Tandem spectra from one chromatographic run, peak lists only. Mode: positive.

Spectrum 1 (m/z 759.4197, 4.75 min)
mz,intensity
138.094,109
139.047,36
139.124,999
184.074,327
574.480,222
621.300,77
643.259,117
643.294,833
741.504,168
759.424,647

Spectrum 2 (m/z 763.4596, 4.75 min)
mz,intensity
142.133,49
143.117,326
143.154,999
184.069,43
621.313,281
622.493,45
643.288,282
703.296,522
703.325,233
722.261,37

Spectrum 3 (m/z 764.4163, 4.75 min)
mz,intensity
143.154,139
565.241,155
579.495,153
621.312,999
623.503,107
663.322,275
704.290,105
704.314,145
746.484,85
764.418,441

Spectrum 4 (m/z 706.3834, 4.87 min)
mz,intensity
86.073,108
86.099,15
184.073,175
185.079,25
428.265,16
509.178,16
591.518,22
621.290,32
646.281,26
706.378,999

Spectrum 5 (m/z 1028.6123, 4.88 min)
mz,intensity
391.284,84
509.184,37
565.248,77
621.307,999
638.334,406
1028.615,196

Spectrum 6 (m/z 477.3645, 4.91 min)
mz,intensity
59.063,296
271.203,16
279.115,44
314.282,21
335.184,56
399.390,16
405.239,20
417.161,62
460.300,38
477.370,999

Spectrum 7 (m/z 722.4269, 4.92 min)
mz,intensity
101.109,13
102.128,139
509.187,9
565.247,7
621.310,144
722.429,999

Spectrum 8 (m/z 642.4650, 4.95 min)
mz,intensity
105.070,103
385.292,48
505.350,62
607.394,24
625.409,999

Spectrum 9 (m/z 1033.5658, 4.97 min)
mz,intensity
413.265,449
643.290,760
1033.568,999

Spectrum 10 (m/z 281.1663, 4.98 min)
mz,intensity
121.029,36
122.034,29
123.032,21
149.024,536
150.027,708
151.029,999
206.087,121
207.092,191
281.165,281

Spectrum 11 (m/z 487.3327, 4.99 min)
mz,intensity
263.080,77
319.139,220
319.168,18
375.209,644
427.333,21
431.247,52
431.267,258
431.312,31
487.332,999

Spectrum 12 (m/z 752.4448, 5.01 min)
mz,intensity
86.097,14
115.087,13
132.109,21
132.140,381
184.068,46
184.082,8
413.264,24
752.441,999

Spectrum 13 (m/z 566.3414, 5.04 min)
mz,intensity
133.066,203
249.220,42
394.398,30
399.289,999
415.287,36
425.398,535
437.185,69
493.253,54
510.196,44
549.312,397

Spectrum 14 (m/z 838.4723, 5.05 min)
mz,intensity
337.275,59
339.288,720
385.274,550
387.287,59
649.516,39
803.510,69
821.529,384
838.474,999

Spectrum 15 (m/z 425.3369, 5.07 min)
mz,intensity
59.063,69
127.110,40
257.124,29
282.152,121
407.345,36
408.364,72
408.386,218
425.341,999

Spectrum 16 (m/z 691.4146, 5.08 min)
mz,intensity
71.062,28
301.139,310
413.266,999
631.436,36
691.409,929

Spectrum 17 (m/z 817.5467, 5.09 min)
mz,intensity
163.112,66
219.175,137
470.230,47
526.294,29
576.274,177
632.333,318
688.396,686
744.461,211
800.529,69
817.546,999

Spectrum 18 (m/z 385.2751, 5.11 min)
mz,intensity
59.065,72
62.063,55
119.085,25
314.333,83
367.321,67
367.364,179
368.375,408
368.401,67
385.273,999

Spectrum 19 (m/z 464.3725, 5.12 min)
mz,intensity
74.097,255
102.121,15
149.022,45
431.096,31
447.104,124
447.125,16
447.350,62
447.376,93
464.370,999

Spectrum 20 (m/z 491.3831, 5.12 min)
mz,intensity
59.063,259
101.105,13
357.303,73
491.382,999

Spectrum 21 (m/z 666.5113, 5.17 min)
mz,intensity
184.074,55
509.177,148
565.230,65
590.439,66
608.451,999
621.309,627
621.362,41
649.340,80
649.430,56
666.503,225

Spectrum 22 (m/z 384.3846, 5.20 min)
mz,intensity
123.120,23
219.219,24
296.290,130
302.144,189
310.307,43
366.367,23
367.334,39
367.349,31
367.370,137
384.390,999

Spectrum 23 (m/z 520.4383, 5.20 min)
mz,intensity
88.112,501
102.131,81
152.039,72
239.238,180
351.287,498
369.313,84
369.366,112
503.308,212
503.372,245
520.431,999

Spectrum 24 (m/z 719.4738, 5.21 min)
mz,intensity
184.073,940
219.176,999
301.134,104
329.151,125
441.277,108
441.301,234
496.299,249
646.371,131
702.442,904
717.230,138

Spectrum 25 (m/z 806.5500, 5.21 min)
mz,intensity
184.071,528
262.259,158
264.268,101
546.525,264
621.487,262
661.468,159
708.577,999
726.528,137
726.579,284
726.618,168

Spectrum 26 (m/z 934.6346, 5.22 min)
mz,intensity
415.175,63
471.237,63
527.302,96
581.240,77
637.297,68
693.367,101
731.413,76
749.430,198
805.496,70
934.643,999

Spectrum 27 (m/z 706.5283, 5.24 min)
mz,intensity
163.113,125
184.073,999
185.076,180
219.174,257
220.181,120
632.349,128
633.323,356
689.383,164
689.406,142
689.477,50

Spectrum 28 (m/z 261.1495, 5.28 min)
mz,intensity
54.988,232
98.974,999
99.982,625
140.974,93
159.036,690
159.993,395
226.186,235
245.130,489

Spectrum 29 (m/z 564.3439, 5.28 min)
mz,intensity
203.141,56
217.155,36
219.175,472
260.162,195
346.175,393
413.318,63
529.387,48
547.391,84
547.417,56
564.342,999

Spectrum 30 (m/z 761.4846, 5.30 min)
mz,intensity
184.071,87
219.173,538
312.271,31
575.498,63
575.523,43
576.507,999
632.331,198
688.396,240
703.561,71
744.454,133

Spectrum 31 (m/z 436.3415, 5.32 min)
mz,intensity
149.023,486
217.059,61
279.151,138
301.145,54
326.330,56
377.131,181
391.281,338
419.171,244
419.322,209
436.346,999

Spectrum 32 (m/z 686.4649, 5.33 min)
mz,intensity
149.023,360
167.033,92
205.088,58
279.158,425
391.286,999
408.305,66
535.380,63
669.411,40
669.471,60
686.472,156

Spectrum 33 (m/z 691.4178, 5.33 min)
mz,intensity
71.062,30
301.140,251
413.266,920
576.511,51
623.385,39
691.409,999

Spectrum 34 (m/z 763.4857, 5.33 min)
mz,intensity
111.086,100
143.119,218
143.155,325
184.073,160
219.168,81
219.187,81
577.527,131
578.504,276
690.367,86
705.526,999

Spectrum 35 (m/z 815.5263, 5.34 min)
mz,intensity
184.073,134
219.174,68
609.282,77
624.509,81
625.512,184
626.520,999
672.521,114
742.435,69
798.513,114
798.552,118

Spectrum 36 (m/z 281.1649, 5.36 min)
mz,intensity
121.028,37
122.033,29
149.024,556
150.026,682
151.028,999
205.089,28
206.090,68
207.090,145
281.165,207

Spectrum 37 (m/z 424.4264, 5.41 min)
mz,intensity
59.063,999
239.146,191
389.263,122
407.344,686
407.377,62

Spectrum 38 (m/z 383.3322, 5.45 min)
mz,intensity
81.072,22
95.089,12
137.132,16
177.159,24
247.238,13
301.140,273
349.332,26
349.353,22
366.370,223
383.330,999

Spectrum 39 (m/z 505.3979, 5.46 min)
mz,intensity
59.062,272
470.370,22
505.395,999

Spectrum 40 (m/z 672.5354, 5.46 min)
mz,intensity
119.087,154
120.094,88
264.268,281
282.289,88
474.468,198
492.476,479
510.498,86
654.531,999
655.443,802
672.530,878

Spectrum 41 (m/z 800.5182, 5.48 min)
mz,intensity
384.288,18
384.303,10
392.285,23
410.326,15
595.464,15
617.452,111
741.417,21
741.450,102
742.494,11
800.513,999

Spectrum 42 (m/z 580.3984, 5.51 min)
mz,intensity
133.070,74
301.143,999
302.145,862
413.306,421
563.369,34
580.406,129

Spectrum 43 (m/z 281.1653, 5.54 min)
mz,intensity
121.026,42
122.030,23
123.034,54
149.023,507
150.027,768
151.028,999
205.084,40
206.086,90
207.092,241
281.168,265

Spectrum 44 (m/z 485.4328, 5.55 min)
mz,intensity
59.064,187
468.358,20
468.371,61
468.431,41
485.431,999

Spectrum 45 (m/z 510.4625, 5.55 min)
mz,intensity
59.063,113
182.115,41
184.081,57
213.182,53
452.402,13
452.415,39
469.331,26
469.346,39
493.438,13
510.462,999

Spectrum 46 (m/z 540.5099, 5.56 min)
mz,intensity
59.059,97
59.064,327
88.116,73
165.094,100
189.095,143
191.106,288
253.100,124
523.403,536
540.514,999

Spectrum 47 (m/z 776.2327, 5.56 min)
mz,intensity
281.050,212
355.072,193
371.097,243
571.467,259
590.510,161
591.520,293
593.437,601
717.451,884
741.198,229
776.226,999

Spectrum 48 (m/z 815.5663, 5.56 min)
mz,intensity
184.072,49
219.171,253
233.194,109
340.299,47
625.503,120
626.519,947
730.530,77
757.567,46
798.531,251
815.566,999

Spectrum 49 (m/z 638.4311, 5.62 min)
mz,intensity
88.114,169
279.117,36
335.175,44
353.189,40
432.180,39
453.121,54
509.183,204
565.249,173
621.306,999
638.431,947

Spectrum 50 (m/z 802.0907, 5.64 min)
mz,intensity
203.143,44
219.174,999
220.177,123
728.460,24
784.526,122
785.528,79

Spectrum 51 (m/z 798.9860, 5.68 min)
mz,intensity
149.021,35
184.073,69
219.174,45
279.154,66
391.282,568
613.518,999
614.533,122
618.576,83
780.617,40
780.634,27

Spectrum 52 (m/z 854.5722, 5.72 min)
mz,intensity
184.074,113
577.518,210
671.495,7
795.481,9
837.548,34
851.841,6
854.569,999

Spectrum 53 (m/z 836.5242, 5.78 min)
mz,intensity
651.534,999
695.502,108
738.613,23

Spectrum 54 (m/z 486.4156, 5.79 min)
mz,intensity
57.074,69
71.087,54
141.166,51
169.196,85
183.212,75
199.096,175
253.291,340
353.304,315
469.389,957
486.420,999

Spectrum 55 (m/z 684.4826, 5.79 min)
mz,intensity
119.083,214
533.381,32
533.396,22
543.489,44
643.279,95
643.304,59
667.450,999
667.482,218
667.524,24
684.482,551

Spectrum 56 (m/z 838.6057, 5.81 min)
mz,intensity
184.072,25
651.534,77
652.538,123
653.543,999
780.551,242

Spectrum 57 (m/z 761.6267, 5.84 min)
mz,intensity
184.073,221
703.575,999

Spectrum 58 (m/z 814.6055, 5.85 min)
mz,intensity
184.073,112
627.530,36
628.534,33
629.545,246
673.510,146
756.553,999

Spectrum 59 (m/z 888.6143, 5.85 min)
mz,intensity
341.303,54
342.309,46
627.534,163
628.537,999
703.566,106
830.570,201

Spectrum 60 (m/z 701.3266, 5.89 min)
mz,intensity
184.074,185
575.503,999
684.487,50

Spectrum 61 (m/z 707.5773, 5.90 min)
mz,intensity
125.000,41
184.073,999
185.076,310
705.281,63

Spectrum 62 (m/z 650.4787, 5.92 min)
mz,intensity
119.085,169
184.073,19
363.282,53
499.376,47
615.505,35
633.422,193
633.443,548
633.482,246
650.473,999

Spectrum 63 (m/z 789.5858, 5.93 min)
mz,intensity
603.534,205
604.536,999
648.506,156

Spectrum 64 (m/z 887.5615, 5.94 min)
mz,intensity
283.020,24
341.306,93
627.536,999
702.553,112
789.643,79
827.515,22
887.555,748

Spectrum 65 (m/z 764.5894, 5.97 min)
mz,intensity
184.072,51
337.273,96
579.523,78
623.501,999
706.536,333

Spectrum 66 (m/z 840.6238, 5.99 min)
mz,intensity
184.072,35
651.533,212
653.548,130
654.548,203
655.556,999
698.528,23
699.522,126
782.563,259

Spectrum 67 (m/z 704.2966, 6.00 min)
mz,intensity
125.000,26
184.073,999
185.076,153
686.568,34

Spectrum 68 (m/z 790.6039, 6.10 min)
mz,intensity
184.074,135
369.350,30
603.534,54
604.533,93
605.540,452
649.518,47
732.553,999

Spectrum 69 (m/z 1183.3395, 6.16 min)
mz,intensity
718.585,139
732.555,196
754.525,454
769.490,108
804.562,100
806.565,685
828.550,999
829.556,251
830.542,118
1055.207,109

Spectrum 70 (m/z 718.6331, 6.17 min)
mz,intensity
125.001,40
184.074,999
185.077,283
700.581,78
716.299,38

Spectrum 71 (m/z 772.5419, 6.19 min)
mz,intensity
336.290,42
339.289,248
385.274,257
388.261,121
434.269,18
508.282,20
587.540,27
631.508,85
754.525,17
772.535,999

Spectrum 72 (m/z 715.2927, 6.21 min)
mz,intensity
184.075,133
573.467,359
574.483,999
574.504,453
600.510,814
600.526,239
698.495,310

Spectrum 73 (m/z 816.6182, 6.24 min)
mz,intensity
184.074,126
630.558,23
631.557,122
758.569,999
816.607,330

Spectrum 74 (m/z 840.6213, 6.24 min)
mz,intensity
184.074,110
563.541,26
581.551,24
655.562,161
699.534,626
760.631,29
782.569,999

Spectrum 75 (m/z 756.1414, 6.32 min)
mz,intensity
184.074,999
185.077,159
341.309,108
613.570,145
627.541,666
697.488,39
738.648,80

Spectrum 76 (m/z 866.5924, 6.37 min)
mz,intensity
184.073,88
681.581,792
808.585,999
866.599,742

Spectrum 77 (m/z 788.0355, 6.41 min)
mz,intensity
124.999,30
184.074,413
185.077,117
186.078,99
339.284,30
579.523,23
602.521,26
603.532,999
647.495,23

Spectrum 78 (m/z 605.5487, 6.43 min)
mz,intensity
117.011,45
265.250,8
267.270,6
347.177,14
403.238,8
428.256,15
441.292,11
575.304,300
605.550,999

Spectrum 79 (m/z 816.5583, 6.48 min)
mz,intensity
184.073,49
631.565,537
675.534,683
758.568,58
816.566,999

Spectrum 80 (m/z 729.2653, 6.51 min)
mz,intensity
184.069,209
265.270,161
339.300,162
390.291,174
548.530,516
549.537,999
566.539,419
567.538,393
567.558,839
603.522,216

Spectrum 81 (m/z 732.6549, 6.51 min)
mz,intensity
86.098,30
125.000,73
184.073,999
185.076,413
714.599,157
730.273,71

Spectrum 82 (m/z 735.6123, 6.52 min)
mz,intensity
125.000,51
184.073,999
185.076,343
733.226,71

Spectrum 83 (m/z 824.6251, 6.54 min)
mz,intensity
184.076,203
385.277,26
389.313,45
526.282,23
625.537,25
639.540,42
639.588,25
736.577,89
766.518,36
766.577,999

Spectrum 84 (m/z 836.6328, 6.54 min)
mz,intensity
184.074,999
185.076,196
186.077,84
565.372,46
651.535,836
735.566,156
735.591,77
749.524,93

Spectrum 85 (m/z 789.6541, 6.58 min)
mz,intensity
184.073,61
603.536,112
604.538,999
605.552,154
731.607,117

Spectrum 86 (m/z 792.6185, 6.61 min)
mz,intensity
184.074,745
365.305,48
526.331,25
605.551,124
606.550,219
607.559,884
651.535,830
734.571,999
790.048,26

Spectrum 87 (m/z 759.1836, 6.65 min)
mz,intensity
125.001,26
184.073,999
185.076,135
186.077,29
734.584,58
735.572,69
740.598,24
756.549,81
757.542,42
757.569,47

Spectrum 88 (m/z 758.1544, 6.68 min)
mz,intensity
125.000,27
184.072,999
185.074,60
734.571,26

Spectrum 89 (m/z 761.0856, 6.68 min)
mz,intensity
86.098,54
125.000,119
166.062,23
184.073,999
185.075,70
496.338,36
758.156,55

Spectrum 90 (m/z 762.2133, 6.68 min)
mz,intensity
86.098,28
125.000,65
184.073,999
185.075,319
186.077,73
759.150,22
760.155,23

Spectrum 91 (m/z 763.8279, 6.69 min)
mz,intensity
125.000,34
184.073,999
185.076,493
186.077,372
187.081,53
761.156,62

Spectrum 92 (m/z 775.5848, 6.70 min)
mz,intensity
339.290,377
340.293,315
385.272,939
386.276,999
390.275,522
391.280,420
508.280,53
509.284,71
634.527,522
757.535,84

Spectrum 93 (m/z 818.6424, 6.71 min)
mz,intensity
184.074,135
633.571,24
677.550,124
760.585,999

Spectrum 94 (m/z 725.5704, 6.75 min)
mz,intensity
266.283,45
361.273,787
362.276,999
364.260,600
365.264,448
484.283,58
485.285,92
583.507,45
584.511,568
707.522,85

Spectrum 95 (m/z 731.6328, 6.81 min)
mz,intensity
184.073,999
264.269,44
265.272,58
266.276,26
549.544,49
550.549,73
551.554,66
590.519,70
605.553,47
713.598,519

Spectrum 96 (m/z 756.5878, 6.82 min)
mz,intensity
184.074,130
573.481,14
575.568,16
576.564,44
594.595,13
615.536,106
697.495,21
738.612,62
754.185,11
756.580,999

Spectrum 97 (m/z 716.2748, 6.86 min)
mz,intensity
325.280,47
326.276,126
339.285,84
341.301,39
390.282,62
575.500,999
577.531,88
601.527,257
609.283,78
639.319,66

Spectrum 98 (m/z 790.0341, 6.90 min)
mz,intensity
184.072,651
185.076,174
186.077,132
187.081,21
604.540,61
605.549,999
610.569,37
772.620,68

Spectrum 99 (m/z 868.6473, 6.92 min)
mz,intensity
184.073,92
683.597,633
727.559,28
810.600,999

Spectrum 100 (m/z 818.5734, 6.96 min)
mz,intensity
184.073,58
633.581,918
677.550,599
760.585,338
818.583,999

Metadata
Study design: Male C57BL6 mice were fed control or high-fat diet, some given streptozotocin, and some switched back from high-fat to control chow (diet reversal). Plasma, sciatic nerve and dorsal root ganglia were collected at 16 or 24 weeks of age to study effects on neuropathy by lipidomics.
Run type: pooled QC
Dataset: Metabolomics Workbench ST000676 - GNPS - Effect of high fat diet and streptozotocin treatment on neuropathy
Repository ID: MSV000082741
